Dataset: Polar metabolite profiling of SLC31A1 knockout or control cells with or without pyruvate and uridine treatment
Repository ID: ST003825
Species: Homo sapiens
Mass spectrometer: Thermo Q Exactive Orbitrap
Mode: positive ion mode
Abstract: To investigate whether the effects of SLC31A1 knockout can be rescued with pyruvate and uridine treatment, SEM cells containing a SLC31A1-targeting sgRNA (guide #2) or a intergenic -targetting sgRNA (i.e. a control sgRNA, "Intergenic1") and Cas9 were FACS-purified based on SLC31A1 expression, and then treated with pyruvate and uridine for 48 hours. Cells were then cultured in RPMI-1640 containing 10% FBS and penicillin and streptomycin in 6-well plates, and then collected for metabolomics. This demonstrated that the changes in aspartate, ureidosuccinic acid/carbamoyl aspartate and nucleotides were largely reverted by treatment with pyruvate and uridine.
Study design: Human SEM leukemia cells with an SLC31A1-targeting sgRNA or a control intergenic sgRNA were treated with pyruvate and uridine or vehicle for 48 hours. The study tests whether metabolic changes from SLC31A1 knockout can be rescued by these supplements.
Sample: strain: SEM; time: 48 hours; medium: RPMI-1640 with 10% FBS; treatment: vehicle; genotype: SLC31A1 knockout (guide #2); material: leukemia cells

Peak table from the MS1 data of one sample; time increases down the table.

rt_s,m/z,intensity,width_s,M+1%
375,293.097,1.1e5,7,-
375,268.129,8.4e4,12,-
375,90.547,6.3e4,12,-
375,187.096,5.9e4,22,-
375,274.274,5.4e4,89,-
375,285.107,4.9e4,16,-
375,273.108,4.2e4,18,-
375,257.071,4.0e4,9,-
375,333.128,4.0e4,18,-
377,102.059,1.5e5,21,-
377,120.085,3.7e4,25,-
378,163.133,4.0e4,67,-
380,182.067,1.8e5,16,-
380,233.085,9.8e4,33,-
380,227.212,3.6e4,39,-
380,326.253,3.0e4,10,-
381,156.029,3.1e4,30,-
383,89.997,6.3e4,19,-
384,413.994,1.0e5,28,-
384,118.123,5.6e4,16,-
384,413.976,4.8e4,27,-
384,813.970,4.1e4,31,-
384,218.066,4.0e4,36,-
384,115.050,4.0e4,34,-
384,257.071,3.3e4,15,-
386,293.098,2.5e5,6,-
386,178.123,2.4e5,44,-
386,168.011,2.0e5,46,-
386,359.107,2.0e5,6,-
386,294.082,1.7e5,6,-
386,188.128,1.6e5,21,-
386,139.087,1.4e5,6,-
386,364.988,1.3e5,44,19
386,121.076,1.3e5,6,-
386,217.082,1.3e5,6,-
386,162.112,1.1e5,16,-
386,202.091,1.1e5,6,-
386,292.114,9.6e4,9,-
386,287.123,8.7e4,7,-
386,170.118,7.9e4,78,-
386,147.076,7.3e4,86,-
386,169.097,6.7e4,35,-
386,305.133,6.7e4,6,-
386,303.118,6.0e4,18,-
386,197.056,5.6e4,53,-
386,345.086,5.1e4,56,-
386,398.975,4.9e4,24,-
386,413.982,4.9e4,24,-
386,257.113,4.9e4,15,-
386,90.547,4.7e4,22,-
386,367.004,4.6e4,36,-
386,117.085,3.8e4,27,-
386,163.075,3.6e4,34,-
386,172.097,3.4e4,19,-
386,308.097,3.2e4,12,-
386,200.103,3.2e4,25,-
386,218.175,3.1e4,9,-
386,352.320,3.0e4,9,-
387,102.128,2.0e5,37,-
387,146.045,1.1e5,24,-
387,414.033,3.6e4,13,-
387,282.119,3.5e4,16,-
387,198.055,3.3e4,34,-
389,152.057,1.3e5,15,-
390,90.091,2.0e5,19,-
390,247.129,9.0e4,19,-
390,236.149,3.2e4,16,-
390,237.170,3.2e4,33,-
392,204.134,4.6e4,18,-
392,173.165,3.9e4,18,-
392,335.015,3.3e4,25,-
393,351.009,2.4e5,55,17
395,203.122,3.9e4,21,-
395,870.940,3.7e4,18,-
396,120.080,2.0e5,47,-
396,150.076,7.8e4,30,-
396,175.110,5.7e4,31,-
396,208.154,3.6e4,43,-
396,294.054,3.1e4,19,-
397,161.165,1.7e5,28,-
397,493.119,4.6e4,56,-
399,602.000,8.4e4,21,-
399,128.101,3.2e4,19,-
402,501.002,9.3e4,53,38
402,557.991,8.9e4,18,-
402,212.118,5.1e4,31,-
402,115.123,3.9e4,43,-
402,145.066,3.8e4,16,-
403,202.119,3.8e5,36,-
403,148.097,1.4e5,22,-
403,130.086,1.2e5,28,-
403,157.133,9.4e4,18,-
403,182.045,5.1e4,19,-
403,524.023,5.0e4,15,-
403,178.107,3.3e4,16,-
405,146.062,1.6e5,15,-
405,85.028,1.2e5,37,-
405,912.006,5.9e4,13,-
405,128.051,5.1e4,16,-
405,518.033,3.9e4,12,-
405,251.047,3.0e4,19,-
406,349.140,7.0e4,13,-
406,420.317,5.6e4,103,-
406,516.979,4.2e4,34,-
408,120.070,1.5e5,28,-
408,459.974,1.4e5,45,30
408,120.100,7.8e4,21,-
408,90.547,5.7e4,15,-
408,338.088,5.3e4,21,-
408,257.113,5.2e4,15,-
408,337.104,4.0e4,28,-
409,206.077,3.1e5,31,11
409,103.039,2.8e5,27,-
409,129.102,2.8e5,127,-
409,263.069,1.2e5,12,-
409,224.101,1.0e5,19,-
409,224.039,8.5e4,18,-
409,204.142,7.5e4,16,-
409,224.088,7.4e4,30,-
409,830.902,6.9e4,25,-
409,246.113,5.7e4,9,-
409,120.071,5.5e4,18,-
409,455.032,4.5e4,24,-
409,222.109,4.3e4,6,-
411,434.934,2.8e5,47,18
411,247.109,2.4e5,12,-
411,120.061,1.6e5,22,-
411,546.006,4.8e4,12,-
411,679.971,3.2e4,13,-
411,225.072,3.0e4,13,-
412,836.906,2.8e5,16,30
412,181.028,1.7e5,22,-
412,120.069,1.4e5,25,-
412,513.085,1.3e5,18,-
412,183.061,1.1e5,34,-
412,852.880,1.0e5,15,-
412,167.048,9.5e4,31,-
412,222.055,8.6e4,31,-
414,88.112,3.5e5,18,-
414,287.087,3.0e5,16,-
414,276.107,1.3e5,16,-
414,461.358,1.1e5,98,-
414,121.063,9.0e4,30,-
414,295.053,8.7e4,10,-
414,413.140,8.5e4,15,-
414,294.117,6.6e4,18,-
414,440.942,5.2e4,21,-
415,194.048,3.9e5,15,-
415,192.050,3.3e5,21,-
415,190.107,3.3e5,55,-
415,195.076,2.8e5,19,-
415,386.118,2.4e5,13,-
415,436.141,2.3e5,10,-
415,305.097,1.9e5,18,-
415,205.082,1.6e5,10,-
415,413.081,1.6e5,10,-
415,361.123,1.5e5,19,-
415,454.054,1.5e5,12,-
415,277.055,1.5e5,15,-
415,227.066,1.3e5,12,-
415,306.118,1.2e5,10,-
415,310.112,1.2e5,9,-
415,559.995,1.0e5,13,-
415,258.108,9.7e4,19,-
415,653.100,9.2e4,9,-
415,340.112,9.0e4,19,-
415,214.032,8.7e4,15,-
415,293.086,8.6e4,10,-
415,328.076,8.5e4,13,-
415,479.186,8.5e4,13,-
415,176.038,8.0e4,7,-
415,504.070,7.5e4,9,-
415,441.160,7.5e4,15,-
415,334.112,6.5e4,21,-
415,601.333,6.2e4,9,-
415,255.097,5.7e4,9,-
415,140.071,5.5e4,13,-
417,282.083,2.6e5,13,-
417,149.071,2.6e5,21,-
417,182.048,2.5e5,9,-
417,433.107,2.4e5,19,-
417,188.092,2.0e5,18,-
417,317.085,1.9e5,13,-
417,325.063,1.9e5,18,-
417,187.108,1.6e5,19,-
417,272.076,1.6e5,24,-
417,239.106,1.5e5,13,-
417,168.085,1.5e5,16,-
417,371.052,1.4e5,10,-
417,233.065,1.4e5,25,-
417,258.072,1.3e5,18,-
417,272.087,1.3e5,13,-
417,331.113,1.1e5,110,-
417,165.066,1.1e5,12,-
417,538.005,1.1e5,16,-
417,158.045,1.0e5,18,-
417,304.102,1.0e5,24,-
417,289.102,1.0e5,18,-
417,313.102,9.7e4,19,-
417,164.092,9.6e4,12,-
417,441.060,9.4e4,7,-
417,317.097,9.2e4,9,-
417,288.071,8.7e4,21,-
417,367.003,8.4e4,16,-
417,308.097,8.1e4,9,-
417,852.171,7.9e4,15,-
417,136.039,7.8e4,19,-
417,271.092,7.5e4,19,-
417,424.144,7.5e4,13,-
417,159.186,7.0e4,71,-
417,215.103,6.7e4,33,-
417,177.066,5.7e4,12,-
417,296.086,5.7e4,10,-
417,147.055,4.0e4,49,-
417,268.129,3.8e4,12,-
418,191.103,3.4e5,19,-
418,160.133,2.8e5,18,-
418,274.080,2.7e5,12,-
418,183.076,2.4e5,16,-
418,320.077,2.3e5,10,-
418,306.081,2.1e5,16,-
418,205.118,1.4e5,16,-
418,261.144,1.2e5,13,-
418,315.070,1.0e5,25,-
418,123.097,9.9e4,16,-
418,155.010,9.1e4,15,-
418,279.058,8.8e4,52,-
418,409.084,8.4e4,18,-
418,344.096,8.3e4,60,-
418,426.123,7.8e4,13,-
418,136.022,7.6e4,30,-
418,299.075,6.9e4,27,-
418,480.114,6.9e4,24,-
418,413.066,6.7e4,30,-
418,357.091,6.7e4,16,-
418,417.064,6.7e4,7,-
418,241.081,6.7e4,12,-
418,332.097,6.3e4,24,-
418,334.160,5.8e4,6,-
418,369.091,5.5e4,13,-
418,328.063,5.2e4,9,-
418,142.123,4.2e4,42,-
418,238.092,3.9e4,16,-
420,401.069,1.6e5,13,-
420,217.118,1.5e5,27,-
420,130.123,9.7e4,25,-
420,442.098,9.6e4,25,-
420,361.075,9.4e4,21,-
420,327.069,9.3e4,25,-
420,326.107,8.8e4,13,-
420,166.051,8.7e4,36,-
420,347.107,8.3e4,25,-
420,510.144,8.0e4,13,-
420,158.081,7.5e4,37,-
420,721.501,6.6e4,15,-
420,297.107,6.6e4,19,-
420,233.113,6.2e4,22,-
420,376.134,5.9e4,16,-
420,256.082,5.8e4,13,-
421,390.119,3.9e5,37,-
421,116.037,3.8e5,9,-
421,167.154,3.1e5,155,17
421,463.088,2.3e5,19,-
421,154.050,1.5e5,33,-
421,420.149,1.0e5,15,-
421,404.117,9.1e4,12,-
421,329.086,7.9e4,13,-
421,379.086,7.8e4,10,-
421,302.097,7.7e4,24,-
421,432.148,7.7e4,9,-
421,259.056,6.3e4,9,-
421,444.378,5.9e4,25,-
423,116.065,3.8e5,15,-
423,116.078,2.4e5,16,-
423,385.086,2.0e5,18,-
423,490.155,1.2e5,13,-
423,434.127,8.9e4,19,-
423,172.024,7.5e4,12,-
423,141.139,6.2e4,37,-
423,582.145,6.1e4,7,-
423,333.081,5.7e4,10,-
424,156.102,3.4e5,18,-
424,297.068,2.3e5,24,-
424,462.160,1.3e5,22,-
424,179.081,8.7e4,43,-
424,506.149,8.4e4,13,-
424,329.004,5.9e4,165,-
424,431.077,5.9e4,12,-
424,322.132,5.3e4,9,-
426,121.081,4.1e5,15,-
426,478.154,6.4e4,13,-
426,344.057,6.0e4,52,-
426,175.071,5.9e4,16,-
426,221.017,5.7e4,9,-
426,73.028,5.3e4,12,-
427,412.143,9.8e4,37,-
427,485.070,9.2e4,28,-
427,372.138,5.9e4,9,-
427,318.080,5.8e4,13,-
427,294.054,5.2e4,45,-
429,321.128,4.1e5,37,-
429,116.081,1.6e5,12,-
429,116.083,1.4e5,13,-
429,648.190,1.4e5,10,-
429,116.061,1.3e5,12,-
429,230.140,1.0e5,109,-
429,219.019,8.4e4,16,-
429,244.093,8.3e4,33,-
429,263.190,8.1e4,16,-
430,345.080,2.1e5,64,-
430,178.134,1.7e5,16,-
430,158.092,1.4e5,15,-
430,140.126,1.1e5,61,-
430,389.122,1.1e5,34,-
430,225.087,8.7e4,21,-
430,121.087,8.5e4,13,-
430,652.185,8.3e4,9,-
430,146.118,8.1e4,12,-
430,492.151,8.0e4,13,-
430,170.045,7.3e4,45,-
430,228.087,7.2e4,18,-
430,420.318,6.4e4,51,-
430,71.013,6.3e4,12,-
432,308.133,3.6e5,40,-
432,279.071,2.6e5,24,-
432,130.159,2.1e5,121,-
432,555.110,2.0e5,16,-
432,176.092,1.9e5,27,-
432,141.018,1.7e5,21,-
432,113.023,1.1e5,22,-
432,117.077,1.1e5,19,-
432,149.044,1.0e5,21,-
432,199.060,9.6e4,27,-
432,326.084,8.4e4,24,-
432,391.123,8.1e4,31,-
432,348.100,7.8e4,30,-
432,181.050,7.6e4,37,-
432,515.119,7.3e4,12,-
432,703.005,7.1e4,24,-
432,554.112,6.4e4,7,-
432,217.071,5.3e4,15,-
432,71.012,5.0e4,10,-
432,271.062,4.9e4,12,-
433,183.029,2.6e5,18,-
433,289.072,2.1e5,24,-
433,155.034,1.8e5,19,-
433,173.044,1.6e5,21,-
433,399.069,1.2e5,15,-
433,165.113,1.1e5,21,-
433,389.030,1.1e5,31,-
433,144.138,9.7e4,106,-
433,179.034,8.0e4,18,-
433,499.067,7.5e4,19,-
433,310.175,7.2e4,12,-
433,101.060,5.5e4,10,-
433,75.055,4.9e4,13,-
435,241.155,4.1e5,18,-
435,261.060,2.9e5,31,-
435,209.044,2.5e5,27,-
435,367.048,2.2e5,30,-
435,533.131,1.3e5,16,-
435,234.077,1.1e5,52,-
435,301.031,9.8e4,28,-
435,184.181,7.7e4,60,-
435,327.007,6.8e4,52,-
435,87.044,6.4e4,16,-
436,333.128,2.3e5,70,-
436,263.064,1.9e5,15,-
436,203.055,7.4e4,22,-
436,194.113,6.8e4,13,-
436,129.092,6.5e4,15,-
436,486.107,4.3e4,12,-
437,156.075,3.9e5,12,-
437,347.096,3.8e5,57,-
437,119.049,3.2e5,13,-
437,230.066,2.7e5,76,-
437,428.092,2.7e5,24,-
437,319.063,2.6e5,37,-
437,189.123,2.2e5,15,-
437,118.065,9.9e4,16,-
437,115.123,6.1e4,18,-
437,91.054,6.1e4,10,-
437,166.086,5.8e4,15,-
437,319.076,5.7e4,12,-
437,137.060,5.3e4,7,-
439,187.071,3.8e5,30,-
439,147.044,2.6e5,18,-
439,170.129,2.0e5,31,-
439,153.066,1.7e5,31,-
439,380.090,1.5e5,55,-
439,296.131,1.3e5,67,-
439,144.096,1.3e5,13,-
439,169.061,1.1e5,40,-
439,318.117,1.0e5,49,-
439,233.135,9.4e4,12,-
439,202.180,6.0e4,40,-
439,340.113,5.8e4,12,-
439,227.183,4.6e4,16,-
440,150.076,4.2e5,21,-
440,201.051,2.6e5,22,-
